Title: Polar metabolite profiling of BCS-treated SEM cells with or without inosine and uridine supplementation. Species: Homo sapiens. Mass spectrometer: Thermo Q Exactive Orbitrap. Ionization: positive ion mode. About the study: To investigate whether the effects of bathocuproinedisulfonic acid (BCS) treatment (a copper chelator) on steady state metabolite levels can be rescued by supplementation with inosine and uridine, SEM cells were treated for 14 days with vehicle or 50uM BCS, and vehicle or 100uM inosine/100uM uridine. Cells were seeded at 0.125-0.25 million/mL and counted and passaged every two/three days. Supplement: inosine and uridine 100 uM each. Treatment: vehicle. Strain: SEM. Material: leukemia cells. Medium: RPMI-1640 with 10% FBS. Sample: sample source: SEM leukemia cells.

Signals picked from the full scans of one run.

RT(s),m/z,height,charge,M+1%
379,201.051,1.3e5,-,-
379,464.092,1.3e5,-,-
379,403.084,1.2e5,-,-
379,385.073,1.2e5,-,-
379,152.047,1.1e5,-,-
379,199.071,9.7e4,-,-
380,217.082,9.0e5,-,-
380,233.065,6.2e5,-,-
380,424.088,5.7e5,-,-
380,157.061,4.4e5,-,-
380,480.115,2.4e5,-,-
380,230.113,2.3e5,-,-
380,194.102,2.3e5,-,-
380,387.102,2.2e5,-,-
380,326.084,2.1e5,-,-
380,176.092,2.1e5,-,-
380,179.034,1.7e5,-,-
380,127.050,1.7e5,-,-
380,194.048,1.7e5,-,-
380,500.082,1.5e5,-,-
380,190.090,1.4e5,-,-
380,192.039,1.4e5,-,-
380,81.045,1.3e5,-,-
380,200.055,1.1e5,-,-
380,336.165,1.0e5,-,-
380,235.101,1.0e5,-,-
380,228.050,9.8e4,-,-
382,289.072,7.2e5,-,-
382,119.049,6.2e5,-,-
382,103.039,5.1e5,-,-
382,149.044,5.1e5,-,-
382,441.102,4.8e5,-,-
382,183.029,4.3e5,-,-
382,113.023,4.2e5,-,-
382,142.096,3.6e5,-,-
382,85.028,3.2e5,-,-
382,185.044,3.2e5,-,-
382,323.108,2.8e5,-,-
382,347.097,2.8e5,-,-
382,547.128,2.5e5,-,-
382,264.073,2.3e5,-,-
382,129.064,2.2e5,-,-
382,184.060,2.0e5,-,-
382,390.139,2.0e5,-,-
382,156.065,2.0e5,-,-
382,515.120,1.9e5,-,-
382,199.060,1.8e5,-,-
382,203.055,1.6e5,-,-
382,247.057,1.3e5,-,-
382,161.092,1.2e5,-,-
382,171.029,1.2e5,-,-
382,304.066,1.1e5,-,-
383,127.076,9.4e5,-,-
383,147.044,7.0e5,-,-
383,162.040,6.6e5,-,-
383,209.044,6.1e5,-,-
383,555.112,4.9e5,-,-
383,173.081,4.0e5,-,-
383,141.018,3.8e5,-,-
383,453.173,2.9e5,-,-
383,386.168,2.7e5,-,-
383,309.227,2.7e5,-,-
383,155.034,2.3e5,-,-
383,533.131,2.2e5,-,-
383,91.054,2.2e5,-,-
383,288.076,2.1e5,-,-
383,73.028,1.8e5,-,-
383,277.102,1.8e5,-,-
383,97.028,1.6e5,-,-
383,168.065,1.0e5,-,-
384,399.145,9.0e5,-,-
384,262.092,8.7e5,-,-
384,389.118,8.1e5,-,-
384,156.075,6.8e5,-,-
384,118.065,2.7e5,-,-
384,262.959,2.6e5,-,-
384,144.096,2.6e5,-,-
384,450.170,2.4e5,-,-
384,271.061,2.2e5,-,-
384,167.034,1.8e5,-,-
384,377.088,1.7e5,-,-
384,129.074,1.7e5,-,-
384,283.175,1.4e5,-,-
384,129.054,1.2e5,-,-
385,198.089,6.1e5,-,-
385,367.049,4.7e5,-,-
385,814.461,3.3e5,1,49
385,173.044,2.5e5,-,-
385,445.382,1.4e5,-,-
385,261.108,1.2e5,-,-
385,123.055,1.2e5,-,-
385,302.086,1.1e5,-,-
386,246.001,6.5e5,-,-
386,274.103,4.9e5,-,-
386,171.076,4.7e5,-,-
386,280.162,1.4e5,-,-
386,364.123,1.3e5,-,-
386,366.053,1.3e5,-,-
386,192.099,1.3e5,-,-
386,124.039,1.2e5,-,-
386,430.000,8.6e4,-,-
387,195.123,6.8e5,-,-
387,328.107,2.7e5,-,-
387,774.598,2.2e5,-,-
387,309.092,1.4e5,-,-
387,160.060,1.3e5,-,-
387,498.167,1.3e5,-,-
387,772.582,1.1e5,-,-
387,548.504,1.1e5,-,-
389,226.075,4.2e5,-,-
389,251.185,2.1e5,-,-
389,350.326,1.2e5,-,-
390,119.034,3.2e5,-,-
390,380.154,3.1e5,-,-
390,138.076,3.0e5,-,-
390,144.102,2.6e5,-,-
390,331.137,2.2e5,-,-
390,325.123,2.0e5,-,-
390,157.050,1.7e5,-,-
390,389.031,1.5e5,-,-
390,270.118,1.5e5,-,-
390,101.023,1.5e5,-,-
390,174.128,1.2e5,-,-
390,775.638,1.0e5,-,-
391,234.097,8.7e5,-,-
391,173.092,8.7e5,-,-
391,329.047,5.2e5,-,-
391,385.128,4.0e5,-,-
391,426.124,3.1e5,-,-
391,150.076,2.5e5,-,-
391,368.099,1.2e5,-,-
391,128.107,1.1e5,-,-
392,294.116,1.3e5,-,-
393,247.128,4.3e5,-,-
393,244.129,2.3e5,-,-
393,240.107,1.8e5,-,-
393,147.080,9.0e4,-,-
394,213.123,2.9e5,-,-
394,720.587,1.2e5,-,-
394,244.080,9.1e4,-,-
396,663.453,7.9e5,-,-
396,721.505,7.4e5,1,54
396,810.599,7.2e5,-,-
396,201.087,7.1e5,-,-
396,165.087,6.2e5,-,-
396,354.336,5.9e5,-,-
396,680.478,5.8e5,-,-
396,758.568,5.6e5,-,-
396,703.573,5.6e5,-,-
396,412.389,4.0e5,-,-
396,434.935,4.0e5,-,-
396,808.583,3.8e5,-,-
396,416.000,3.1e5,-,-
396,321.092,2.5e5,-,-
396,437.092,2.4e5,-,-
396,813.619,2.2e5,-,-
396,782.567,2.2e5,-,-
396,302.243,2.1e5,-,-
396,706.537,1.9e5,-,-
396,329.060,1.9e5,-,-
396,785.586,1.9e5,-,-
396,344.227,1.8e5,-,-
396,440.943,1.8e5,-,-
396,772.619,1.7e5,-,-
396,836.911,1.7e5,-,-
396,794.604,1.6e5,-,-
396,112.087,1.5e5,-,-
396,304.066,1.5e5,-,-
396,570.457,1.4e5,-,-
396,241.154,1.4e5,-,-
396,400.305,1.4e5,-,-
396,384.295,1.4e5,-,-
396,101.071,1.3e5,-,-
396,213.087,1.3e5,-,-
396,161.092,1.3e5,-,-
396,428.384,1.3e5,-,-
396,778.514,1.2e5,-,-
396,318.079,1.0e5,-,-
396,242.175,1.0e5,-,-
397,810.132,2.1e5,-,-
397,333.062,1.4e5,-,-
397,139.039,1.4e5,-,-
397,385.074,1.3e5,-,-
397,205.082,9.5e4,-,-
398,191.102,2.3e5,-,-
398,149.060,1.4e5,-,-
398,155.081,1.3e5,-,-
398,112.076,1.3e5,-,-
398,252.071,1.3e5,-,-
398,160.097,1.1e5,-,-
398,345.081,1.1e5,-,-
398,157.097,9.6e4,-,-
398,506.257,9.5e4,-,-
398,327.032,9.2e4,-,-
399,130.086,1.6e5,-,-
399,363.091,9.1e4,-,-
400,257.026,6.3e5,-,-
400,187.126,1.7e5,-,-
400,797.623,1.4e5,-,-
401,316.063,2.2e5,-,-
401,142.123,1.2e5,-,-
401,158.118,8.1e4,-,-
402,152.047,1.3e5,-,-
402,379.086,1.2e5,-,-
404,277.089,2.6e5,-,-
404,149.027,2.2e5,-,-
404,154.044,1.7e5,-,-
404,344.090,1.6e5,-,-
404,752.556,1.1e5,-,-
404,116.076,1.0e5,-,-
404,548.504,9.4e4,-,-
404,169.086,7.7e4,-,-
405,279.118,1.7e5,-,-
405,123.040,1.2e5,-,-
405,144.138,1.0e5,-,-
405,174.128,1.0e5,-,-
405,158.081,9.4e4,-,-
405,400.305,8.2e4,-,-
406,188.128,9.9e4,-,-
406,202.119,9.1e4,-,-
406,461.206,7.9e4,-,-
407,387.089,1.3e5,-,-
407,359.253,1.1e5,-,-
407,374.165,9.2e4,-,-
407,171.064,8.8e4,-,-
407,221.065,7.9e4,-,-
408,89.035,1.8e5,-,-
408,225.048,9.8e4,-,-
408,164.067,9.0e4,-,-
408,337.329,8.3e4,-,-
408,291.021,8.1e4,-,-
408,773.622,7.3e4,-,-
409,275.074,4.7e5,-,-
409,285.013,2.0e5,-,-
409,362.121,1.9e5,-,-
409,216.050,1.3e5,-,-
411,366.115,5.9e5,-,-
411,140.071,9.4e4,-,-
412,173.021,4.6e5,-,-
412,167.045,4.3e5,-,-
412,137.035,3.2e5,-,-
412,178.159,2.0e5,-,-
412,365.107,1.6e5,-,-
412,314.146,1.2e5,-,-
413,744.589,1.7e5,-,-
413,386.129,1.6e5,-,-
413,138.055,1.5e5,-,-
413,251.076,1.5e5,-,-
413,815.634,1.4e5,-,-
413,666.131,1.2e5,-,-
413,155.034,1.2e5,-,-
413,720.588,9.9e4,-,-
413,335.058,9.7e4,-,-
414,155.045,3.2e5,-,-
414,98.984,3.0e5,-,-
414,114.091,2.0e5,-,-
414,263.070,1.6e5,-,-
414,413.062,1.3e5,-,-
414,300.994,1.1e5,-,-
415,438.100,9.2e5,1,18
415,298.093,3.8e5,-,-
415,305.001,3.1e5,-,-
415,171.040,2.9e5,-,-
415,158.096,1.4e5,-,-
415,400.125,1.4e5,-,-
415,294.115,1.4e5,-,-
415,277.074,1.2e5,-,-
415,322.009,1.1e5,-,-
416,190.071,3.1e5,-,-
416,236.150,2.1e5,-,-
416,327.008,2.1e5,-,-
416,368.118,1.4e5,-,-
416,276.090,1.4e5,-,-
416,264.088,1.3e5,-,-
416,160.060,1.3e5,-,-
416,118.065,1.2e5,-,-
416,290.268,1.1e5,-,-
416,233.085,1.0e5,-,-
416,120.061,9.6e4,-,-
416,408.113,9.3e4,-,-
416,302.053,9.1e4,-,-
416,433.331,8.8e4,-,-
418,249.060,6.0e5,-,-
418,192.041,4.8e5,-,-
418,331.044,4.2e5,-,-
418,303.049,3.8e5,-,-
418,192.059,3.6e5,-,-
418,196.073,3.5e5,-,-
418,472.110,3.3e5,-,-
418,192.121,2.7e5,-,-
418,207.061,1.7e5,-,-
418,213.039,1.2e5,-,-
418,233.113,1.2e5,-,-
418,123.055,1.1e5,-,-
418,297.098,9.8e4,-,-
418,213.123,9.3e4,-,-
419,454.119,5.7e5,1,17
419,231.050,4.7e5,-,-
419,399.088,4.3e5,-,-
419,734.568,4.2e5,-,-
419,759.571,2.9e5,-,-
419,814.630,2.8e5,-,-
419,813.682,2.4e5,-,-
419,217.071,2.2e5,-,-
419,500.105,2.2e5,-,-
419,681.482,2.0e5,-,-
419,440.103,1.9e5,-,-
419,498.109,1.8e5,-,-
419,748.616,1.6e5,-,-
419,113.023,1.5e5,-,-
419,71.939,1.4e5,-,-
419,775.601,1.4e5,-,-
419,838.628,1.3e5,-,-
419,150.112,1.2e5,-,-
419,344.994,1.2e5,-,-
419,834.599,1.2e5,-,-
419,87.623,1.1e5,-,-
419,87.399,1.1e5,-,-
419,183.029,1.1e5,-,-
419,752.556,1.1e5,-,-
419,118.050,1.1e5,-,-
419,325.092,9.3e4,-,-
420,193.047,1.8e5,-,-
420,836.613,1.6e5,-,-
420,315.080,1.3e5,-,-
420,111.008,1.0e5,-,-
420,798.633,9.4e4,-,-
421,209.003,1.9e5,-,-
421,330.048,1.3e5,-,-
421,816.643,1.1e5,-,-
422,775.638,1.2e5,-,-
423,191.978,2.6e5,-,-
423,366.139,2.2e5,-,-
423,192.038,2.1e5,-,-
423,401.214,2.0e5,-,-
423,275.135,1.1e5,-,-
423,155.107,9.9e4,-,-
423,319.023,9.4e4,-,-
424,205.068,5.5e5,-,-
424,247.140,3.7e5,-,-
424,271.042,3.6e5,-,-
424,357.081,2.6e5,-,-
424,383.093,1.2e5,-,-
424,400.144,1.0e5,-,-
424,200.055,9.1e4,-,-
426,148.097,2.8e5,-,-
426,127.050,1.2e5,-,-
427,252.144,6.5e5,-,-
427,191.981,1.6e5,-,-
427,152.034,9.3e4,-,-
428,192.063,1.4e5,-,-
428,142.123,9.5e4,-,-
428,141.018,7.3e4,-,-
429,336.325,9.6e5,-,-
429,412.389,9.3e5,-,-
429,352.320,8.4e5,-,-
429,326.088,7.5e5,-,-
429,265.103,7.0e5,-,-
429,746.604,4.9e5,-,-
429,377.166,3.1e5,-,-
429,704.577,2.5e5,-,-
429,708.487,2.1e5,-,-
429,410.373,2.1e5,-,-
429,763.598,2.0e5,-,-
429,706.536,1.9e5,-,-
429,526.431,1.8e5,-,-
429,84.509,1.8e5,-,-
429,358.367,1.7e5,-,-
429,193.159,1.7e5,-,-
429,735.571,1.6e5,-,-
429,772.583,1.6e5,-,-
429,400.305,1.6e5,-,-
429,422.337,1.4e5,-,-
429,548.504,1.2e5,-,-
429,124.039,1.2e5,-,-
429,744.589,1.2e5,-,-
429,814.686,1.2e5,-,-
429,350.326,1.1e5,-,-
429,256.093,1.0e5,-,-
429,775.601,1.0e5,-,-
429,175.148,9.7e4,-,-
430,202.035,8.7e5,-,-
430,236.014,2.2e5,-,-
431,397.073,3.8e5,-,-
431,176.055,1.4e5,-,-
431,215.036,1.0e5,-,-
431,188.128,8.1e4,-,-
433,146.081,2.9e5,-,-
433,358.055,1.1e5,-,-
433,282.117,1.0e5,-,-
434,205.118,2.3e5,-,-
434,230.006,1.6e5,-,-
434,154.050,1.3e5,-,-
434,335.058,1.1e5,-,-
434,160.024,8.0e4,-,-
435,146.980,3.7e5,-,-
435,227.102,2.6e5,-,-
435,200.164,1.4e5,-,-
435,125.090,9.5e4,-,-
435,248.016,7.5e4,-,-
